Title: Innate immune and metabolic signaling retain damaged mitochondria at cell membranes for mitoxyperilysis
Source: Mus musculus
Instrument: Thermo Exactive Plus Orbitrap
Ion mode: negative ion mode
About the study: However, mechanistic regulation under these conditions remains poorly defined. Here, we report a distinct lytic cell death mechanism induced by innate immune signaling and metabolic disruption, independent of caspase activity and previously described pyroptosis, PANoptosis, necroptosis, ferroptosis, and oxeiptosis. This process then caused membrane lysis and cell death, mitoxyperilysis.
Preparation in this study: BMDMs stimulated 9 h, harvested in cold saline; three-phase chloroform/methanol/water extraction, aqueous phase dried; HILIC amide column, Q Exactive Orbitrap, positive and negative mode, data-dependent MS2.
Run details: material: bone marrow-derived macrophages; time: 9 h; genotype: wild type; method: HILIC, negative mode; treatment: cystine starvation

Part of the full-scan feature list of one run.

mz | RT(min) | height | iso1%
111.9750 | 3.23 | 6.0e4 | -
249.1493 | 3.23 | 4.2e4 | -
99.9257 | 3.23 | 3.9e4 | -
166.0144 | 3.27 | 6.6e4 | 10
204.3755 | 3.27 | 3.8e4 | -
181.0175 | 3.32 | 4.6e4 | -
215.0512 | 3.36 | 7.6e4 | 22
195.9531 | 3.36 | 7.1e4 | -
119.9468 | 3.36 | 4.4e4 | -
61.9824 | 3.36 | 4.3e4 | -
233.0274 | 3.36 | 4.1e4 | -
125.9288 | 3.40 | 2.1e5 | -
126.9049 | 3.40 | 6.9e4 | -
61.9828 | 3.40 | 4.7e4 | -
115.0036 | 3.44 | 1.0e5 | -
325.1840 | 3.52 | 1.2e5 | 18
197.8077 | 3.52 | 6.4e4 | -
195.8106 | 3.52 | 4.5e4 | -
129.0192 | 3.57 | 7.2e4 | -
297.0470 | 3.61 | 6.8e5 | -
298.0464 | 3.61 | 1.0e5 | -
299.0436 | 3.61 | 7.2e4 | -
223.0282 | 3.65 | 6.3e5 | -
62.9848 | 3.65 | 1.9e5 | -
224.0278 | 3.65 | 8.1e4 | -
313.0783 | 3.65 | 5.3e4 | -
225.0249 | 3.65 | 5.0e4 | -
61.9759 | 3.65 | 4.5e4 | -
371.0659 | 3.65 | 3.6e4 | -
239.0594 | 3.69 | 2.2e5 | 6
62.0007 | 3.69 | 5.3e4 | -
287.9938 | 3.69 | 4.3e4 | 16
240.0590 | 3.69 | 3.8e4 | -
301.1657 | 3.69 | 3.6e4 | -
61.9748 | 3.73 | 4.1e4 | -
165.0408 | 3.77 | 4.8e5 | 3
156.0301 | 3.77 | 4.8e4 | -
61.9747 | 3.77 | 4.1e4 | -
149.0093 | 3.77 | 3.6e4 | -
62.9848 | 3.81 | 2.6e5 | -
506.2423 | 3.81 | 1.2e5 | -
416.0217 | 3.81 | 1.1e5 | -
443.2471 | 3.81 | 8.3e4 | -
125.9001 | 3.86 | 1.6e5 | -
313.0781 | 3.86 | 1.5e5 | -
314.0776 | 3.86 | 4.0e4 | -
211.1339 | 3.90 | 7.7e5 | 10
61.9825 | 3.90 | 6.7e4 | -
61.9749 | 3.90 | 5.8e4 | -
162.9398 | 3.90 | 3.6e4 | -
62.0004 | 3.94 | 5.8e4 | -
134.8946 | 3.98 | 8.9e4 | -
61.9751 | 3.98 | 5.2e4 | -
223.0282 | 4.02 | 8.8e5 | 2
240.0590 | 4.02 | 1.9e5 | -
224.0278 | 4.02 | 1.0e5 | -
275.0359 | 4.02 | 7.9e4 | -
61.9826 | 4.02 | 7.3e4 | -
62.0006 | 4.02 | 5.8e4 | -
239.1287 | 4.06 | 8.4e5 | 9
195.1389 | 4.06 | 2.6e5 | -
169.0869 | 4.06 | 7.1e4 | -
437.2403 | 4.10 | 1.9e5 | -
61.9745 | 4.10 | 6.4e4 | -
61.9822 | 4.10 | 4.9e4 | -
301.1657 | 4.14 | 7.4e4 | -
361.1869 | 4.14 | 4.7e4 | -
62.9848 | 4.18 | 3.2e5 | -
193.0868 | 4.18 | 1.4e5 | -
61.9928 | 4.18 | 7.3e4 | -
161.9135 | 4.22 | 3.5e5 | -
62.0009 | 4.22 | 8.5e4 | -
150.9209 | 4.22 | 4.1e4 | -
61.9753 | 4.22 | 3.9e4 | -
146.9659 | 4.26 | 1.1e6 | -
209.9898 | 4.26 | 3.5e5 | 6
126.9955 | 4.26 | 2.1e5 | -
281.0590 | 4.26 | 1.7e5 | 31
180.0334 | 4.26 | 1.7e5 | 3
61.9824 | 4.26 | 1.1e5 | -
61.9931 | 4.26 | 8.0e4 | -
61.9748 | 4.26 | 7.4e4 | -
61.9808 | 4.26 | 4.0e4 | -
134.8647 | 4.26 | 3.9e4 | -
62.9848 | 4.31 | 4.4e5 | -
153.9814 | 4.31 | 1.9e5 | -
165.0225 | 4.31 | 1.8e5 | 7
320.1347 | 4.31 | 7.4e4 | -
283.1101 | 4.35 | 1.0e6 | -
317.1352 | 4.35 | 7.7e5 | -
61.9750 | 4.35 | 8.1e4 | -
62.0008 | 4.35 | 5.7e4 | -
290.0825 | 4.35 | 3.9e4 | -
207.0120 | 4.39 | 8.6e5 | 9
237.0352 | 4.39 | 4.7e4 | -
202.0543 | 4.43 | 7.3e5 | -
263.0227 | 4.43 | 3.6e5 | 8
256.0283 | 4.43 | 3.1e5 | -
185.0277 | 4.43 | 2.9e5 | -
155.0019 | 4.43 | 2.7e5 | -
327.1634 | 4.43 | 1.1e5 | -
155.0350 | 4.43 | 5.0e4 | -
258.0801 | 4.43 | 4.7e4 | -
233.0817 | 4.43 | 4.5e4 | -
257.1393 | 4.43 | 3.7e4 | -
156.9964 | 4.47 | 2.3e5 | -
155.0713 | 4.47 | 1.7e5 | -
151.0070 | 4.47 | 1.1e5 | -
132.9697 | 4.47 | 7.1e4 | -
239.0594 | 4.47 | 5.9e4 | -
124.9715 | 4.47 | 4.2e4 | -
181.0176 | 4.47 | 4.0e4 | -
267.1001 | 4.47 | 3.8e4 | -
169.0505 | 4.47 | 3.7e4 | -
223.0282 | 4.47 | 3.7e4 | -
228.0699 | 4.51 | 5.5e5 | 7
225.0619 | 4.51 | 2.6e5 | 6
149.0095 | 4.51 | 2.1e5 | -
241.2171 | 4.51 | 1.9e5 | 14
166.0404 | 4.51 | 1.7e5 | -
174.0229 | 4.51 | 1.5e5 | -
167.0019 | 4.51 | 8.1e4 | -
144.0454 | 4.51 | 6.3e4 | -
189.0920 | 4.51 | 3.5e4 | -
217.1080 | 4.55 | 4.9e5 | 8
241.9961 | 4.55 | 4.7e5 | -
136.9914 | 4.55 | 4.0e5 | -
249.1527 | 4.55 | 3.5e5 | 10
133.9918 | 4.55 | 2.9e5 | -
434.2369 | 4.55 | 2.7e5 | -
182.0459 | 4.55 | 2.1e5 | 5
199.0167 | 4.55 | 1.9e5 | 10
242.9943 | 4.55 | 1.6e5 | 19
215.0513 | 4.55 | 1.3e5 | 15
199.0281 | 4.55 | 9.5e4 | -
151.0400 | 4.55 | 9.5e4 | -
472.3462 | 4.55 | 8.0e4 | -
483.1690 | 4.55 | 7.5e4 | -
242.4976 | 4.55 | 6.3e4 | -
165.0194 | 4.55 | 4.8e4 | -
446.3306 | 4.55 | 4.7e4 | -
235.1006 | 4.55 | 4.6e4 | -
225.1858 | 4.55 | 3.5e4 | -
152.0352 | 4.55 | 3.5e4 | -
152.9864 | 4.59 | 1.1e6 | 2
149.0608 | 4.59 | 9.6e5 | 7
199.1703 | 4.59 | 7.3e5 | 9
339.3268 | 4.59 | 5.9e5 | 21
311.2954 | 4.59 | 3.4e5 | 18
325.3110 | 4.59 | 2.3e5 | 17
213.1859 | 4.59 | 2.3e5 | 11
197.1546 | 4.59 | 2.0e5 | 10
239.2014 | 4.59 | 1.0e5 | 14
410.2370 | 4.59 | 8.3e4 | -
120.9601 | 4.59 | 5.0e4 | -
211.1702 | 4.59 | 4.6e4 | -
197.0489 | 4.64 | 5.3e5 | 3
297.2796 | 4.64 | 5.8e4 | 21
195.0662 | 4.64 | 4.3e4 | -
388.2527 | 4.68 | 1.2e6 | 20
473.2178 | 4.68 | 1.0e6 | 25
390.2683 | 4.68 | 7.9e5 | 21
213.0768 | 4.68 | 2.4e5 | 9
386.2369 | 4.68 | 1.4e5 | 21
155.1441 | 4.68 | 1.2e5 | -
183.0331 | 4.68 | 5.6e4 | -
169.0869 | 4.68 | 4.2e4 | -
227.1287 | 4.68 | 4.2e4 | -
329.2485 | 4.68 | 3.7e4 | 23
221.0669 | 4.68 | 3.5e4 | -
362.2370 | 4.72 | 6.9e5 | 18
281.2484 | 4.72 | 6.4e5 | 17
449.1735 | 4.72 | 5.9e5 | 25
697.4709 | 4.72 | 2.9e5 | 44
360.2213 | 4.72 | 2.7e5 | 17
127.0401 | 4.72 | 1.3e5 | -
303.2327 | 4.72 | 1.1e5 | 24
83.0499 | 4.72 | 9.3e4 | -
164.0176 | 4.72 | 8.3e4 | -
94.9904 | 4.72 | 7.1e4 | -
154.0145 | 4.72 | 6.5e4 | -
139.9989 | 4.72 | 4.6e4 | -
197.0585 | 4.76 | 2.1e5 | -
140.9863 | 4.76 | 2.0e5 | -
112.9856 | 4.76 | 1.2e5 | -
182.9885 | 4.76 | 1.2e5 | -
669.4383 | 4.76 | 9.0e4 | 45
173.0141 | 4.76 | 8.1e4 | -
199.0556 | 4.76 | 6.9e4 | -
175.0112 | 4.76 | 6.0e4 | -
193.0902 | 4.76 | 5.5e4 | -
287.1052 | 4.76 | 4.7e4 | -
393.2774 | 4.76 | 3.6e4 | -
137.0244 | 4.80 | 7.2e5 | -
269.2483 | 4.80 | 3.7e5 | 15
229.0385 | 4.80 | 3.1e5 | 5
334.2055 | 4.80 | 1.4e5 | -
135.0452 | 4.80 | 4.9e4 | -
279.2327 | 4.80 | 4.2e4 | 23
327.2327 | 4.80 | 4.1e4 | -
307.0974 | 4.85 | 5.4e5 | 17
121.0295 | 4.85 | 4.7e5 | 5
138.0196 | 4.85 | 2.1e5 | 6
185.0125 | 4.85 | 1.1e5 | -
539.5033 | 4.85 | 5.6e4 | 33
233.0275 | 4.85 | 5.5e4 | 14
298.9428 | 4.85 | 4.7e4 | -
253.2172 | 4.89 | 1.5e5 | 14
325.1421 | 4.89 | 6.6e4 | 15
286.0750 | 4.89 | 5.6e4 | -
427.2382 | 4.89 | 4.0e4 | -
161.9136 | 4.89 | 3.9e4 | -
155.0463 | 4.93 | 6.7e5 | -
511.4723 | 4.93 | 9.2e4 | 36
267.1114 | 4.93 | 5.0e4 | -
187.0611 | 4.93 | 4.2e4 | -
241.2171 | 4.97 | 2.0e5 | 13
341.1734 | 4.97 | 8.8e4 | -
126.9049 | 4.97 | 5.4e4 | -
158.8708 | 4.97 | 4.5e4 | -
227.2016 | 5.01 | 7.3e5 | 12
341.1372 | 5.01 | 3.7e5 | 12
165.0226 | 5.01 | 3.1e5 | 5
146.9659 | 5.01 | 1.4e5 | -
368.1561 | 5.01 | 6.0e4 | -
127.1128 | 5.01 | 4.4e4 | -
305.1602 | 5.01 | 4.2e4 | -
399.1789 | 5.10 | 1.2e5 | -
426.2342 | 5.10 | 1.1e5 | -
363.2023 | 5.10 | 5.5e4 | -
426.1979 | 5.14 | 3.3e5 | -
457.2204 | 5.14 | 4.5e4 | -
401.1759 | 5.14 | 4.3e4 | -
183.1027 | 5.22 | 1.0e6 | -
215.0923 | 5.22 | 1.0e6 | -
213.1495 | 5.22 | 1.0e6 | -
241.9960 | 5.22 | 9.5e5 | -
297.2433 | 5.22 | 9.1e5 | -
243.1235 | 5.22 | 8.4e5 | -
201.0767 | 5.22 | 8.1e5 | -
269.2121 | 5.22 | 8.1e5 | -
199.1703 | 5.22 | 7.9e5 | 8
137.9868 | 5.22 | 7.5e5 | -
229.1079 | 5.22 | 7.5e5 | -
155.0714 | 5.22 | 7.1e5 | -
113.0609 | 5.22 | 7.0e5 | -
127.0764 | 5.22 | 7.0e5 | -
257.1395 | 5.22 | 6.5e5 | -
524.3066 | 5.22 | 6.2e5 | -
153.0921 | 5.22 | 6.1e5 | -
455.2416 | 5.22 | 5.6e5 | -
227.0923 | 5.22 | 5.1e5 | -
213.1132 | 5.22 | 5.1e5 | -
245.1404 | 5.22 | 4.8e5 | -
227.1649 | 5.22 | 4.3e5 | -
113.0244 | 5.22 | 4.1e5 | -
315.1814 | 5.22 | 4.1e5 | -
139.0764 | 5.22 | 3.8e5 | -
259.1185 | 5.22 | 3.8e5 | -
211.0976 | 5.22 | 3.4e5 | -
213.0768 | 5.22 | 2.9e5 | -
267.0905 | 5.25 | 1.0e6 | -
462.2570 | 5.25 | 1.0e6 | 46
426.3408 | 5.25 | 1.0e6 | -
239.0594 | 5.25 | 7.8e5 | -
173.0819 | 5.25 | 7.7e5 | -
229.1444 | 5.25 | 7.1e5 | -
202.0544 | 5.25 | 6.1e5 | -
259.1566 | 5.25 | 5.7e5 | -
101.0244 | 5.25 | 5.7e5 | -
75.0084 | 5.25 | 4.9e5 | -
265.0746 | 5.25 | 4.6e5 | -
379.1432 | 5.25 | 4.5e5 | -
230.1219 | 5.25 | 4.4e5 | -
427.1976 | 5.25 | 4.1e5 | -
143.0351 | 5.25 | 4.0e5 | -
489.2125 | 5.25 | 3.8e5 | -
287.1880 | 5.25 | 3.6e5 | -
93.0345 | 5.25 | 3.5e5 | -
179.0350 | 5.25 | 3.4e5 | -
273.1343 | 5.25 | 2.9e5 | -
273.1273 | 5.25 | 2.7e5 | -
281.0595 | 5.25 | 1.8e5 | -
855.5073 | 5.29 | 1.1e6 | 43
847.5746 | 5.29 | 1.1e6 | 61
812.5484 | 5.29 | 9.2e5 | 49
406.1982 | 5.29 | 8.7e5 | -
847.5392 | 5.29 | 7.1e5 | -
334.1329 | 5.29 | 7.1e5 | -
890.5799 | 5.29 | 5.8e5 | -
72.9927 | 5.29 | 5.1e5 | -
287.9941 | 5.29 | 4.9e5 | -
204.0665 | 5.29 | 4.9e5 | -
114.9341 | 5.29 | 4.1e5 | -
311.1685 | 5.29 | 4.1e5 | -
784.5167 | 5.29 | 3.7e5 | 49
118.9268 | 5.29 | 3.7e5 | -
474.9643 | 5.29 | 3.3e5 | -
97.0658 | 5.29 | 3.2e5 | -
832.5136 | 5.29 | 3.1e5 | -
339.2001 | 5.29 | 3.0e5 | -
341.1970 | 5.29 | 2.8e5 | -
115.0037 | 5.29 | 1.9e5 | -
117.0557 | 5.33 | 9.3e5 | -
807.5055 | 5.33 | 6.5e5 | 64
732.4842 | 5.33 | 6.2e5 | 34
135.9451 | 5.33 | 4.2e5 | -
325.1842 | 5.33 | 4.0e5 | -
759.5047 | 5.33 | 3.6e5 | -
374.1755 | 5.33 | 3.4e5 | -
114.0382 | 5.33 | 2.9e5 | -
117.0193 | 5.33 | 2.5e5 | -
192.0667 | 5.33 | 2.2e5 | -
147.0663 | 5.33 | 2.0e5 | -
850.5588 | 5.33 | 2.0e5 | -
71.0134 | 5.33 | 1.9e5 | -
82.9539 | 5.33 | 1.9e5 | -
137.9405 | 5.33 | 1.5e5 | -
265.1476 | 5.33 | 1.5e5 | -
139.9989 | 5.33 | 1.2e5 | -
241.0119 | 5.33 | 1.2e5 | -
85.0657 | 5.33 | 1.1e5 | -
63.9619 | 5.33 | 9.2e4 | -
293.1792 | 5.33 | 8.4e4 | -
432.9534 | 5.33 | 8.0e4 | -
160.0404 | 5.33 | 7.3e4 | -
60.0167 | 5.37 | 1.1e6 | -
61.0176 | 5.37 | 4.5e5 | -
132.8679 | 5.37 | 4.0e5 | -
307.0974 | 5.37 | 3.2e5 | -
149.0278 | 5.37 | 2.1e5 | -
134.8649 | 5.37 | 1.9e5 | -
160.0615 | 5.37 | 1.9e5 | -
176.0387 | 5.37 | 1.1e5 | -
146.0281 | 5.37 | 1.0e5 | -
818.5948 | 5.37 | 9.9e4 | -
700.5313 | 5.37 | 8.7e4 | -
185.1118 | 5.37 | 7.9e4 | -
134.8947 | 5.41 | 6.2e5 | -
116.9724 | 5.41 | 1.5e5 | -
136.8917 | 5.41 | 1.4e5 | -
114.0196 | 5.41 | 9.0e4 | -
186.1135 | 5.41 | 8.6e4 | -
138.0196 | 5.41 | 8.4e4 | -
253.2169 | 5.41 | 7.0e4 | -
139.0037 | 5.41 | 6.2e4 | -
289.0867 | 5.41 | 5.8e4 | -
281.2483 | 5.45 | 6.6e5 | 19
155.0018 | 5.45 | 4.3e5 | -
303.2327 | 5.45 | 2.6e5 | 25
119.0170 | 5.45 | 2.0e5 | -
351.2210 | 5.45 | 7.1e4 | -
379.2521 | 5.45 | 5.7e4 | -
179.0380 | 5.45 | 5.5e4 | -
177.1131 | 5.45 | 4.8e4 | -
203.0326 | 5.45 | 4.5e4 | -
171.0122 | 5.45 | 4.3e4 | -
89.0243 | 5.49 | 8.6e5 | -
215.0513 | 5.49 | 2.5e5 | 16
134.0472 | 5.49 | 2.2e5 | -
124.9880 | 5.49 | 2.0e5 | -
233.1545 | 5.49 | 1.8e5 | 17
233.0276 | 5.49 | 1.3e5 | -
139.9751 | 5.49 | 1.2e5 | -
337.2359 | 5.49 | 9.2e4 | -
143.0826 | 5.49 | 8.7e4 | -
247.0584 | 5.49 | 6.1e4 | -
365.2672 | 5.49 | 6.0e4 | -
305.2483 | 5.49 | 5.8e4 | -
231.0637 | 5.49 | 5.5e4 | -
307.0774 | 5.49 | 5.4e4 | -
223.0198 | 5.49 | 4.8e4 | -
159.0297 | 5.49 | 4.4e4 | -
239.1260 | 5.49 | 3.5e4 | -
151.0400 | 5.53 | 3.0e5 | -
233.1028 | 5.53 | 6.3e4 | -
147.9464 | 5.53 | 4.1e4 | -
233.0428 | 5.53 | 4.0e4 | -
107.0502 | 5.53 | 3.8e4 | -
110.9757 | 5.57 | 5.0e5 | -
143.9914 | 5.57 | 1.5e5 | -
179.0924 | 5.57 | 3.8e4 | -
63.9921 | 5.62 | 3.7e5 | -
300.0392 | 5.62 | 2.2e5 | -
136.8631 | 5.62 | 5.3e4 | -
237.0352 | 5.62 | 3.6e4 | -
123.9020 | 5.66 | 5.6e5 | -
61.9821 | 5.66 | 3.6e4 | -
125.9002 | 5.70 | 3.0e5 | -
125.8993 | 5.70 | 2.0e5 | -
197.0430 | 5.70 | 1.1e5 | -
119.9469 | 5.70 | 1.1e5 | -
127.8972 | 5.70 | 9.4e4 | -
99.9257 | 5.70 | 4.3e4 | -
212.9790 | 5.70 | 3.9e4 | -
239.0146 | 5.70 | 3.5e4 | -
125.9288 | 5.74 | 1.6e5 | -
158.8708 | 5.74 | 4.0e4 | -
172.9985 | 5.74 | 3.5e4 | -
146.9660 | 5.78 | 9.4e5 | -
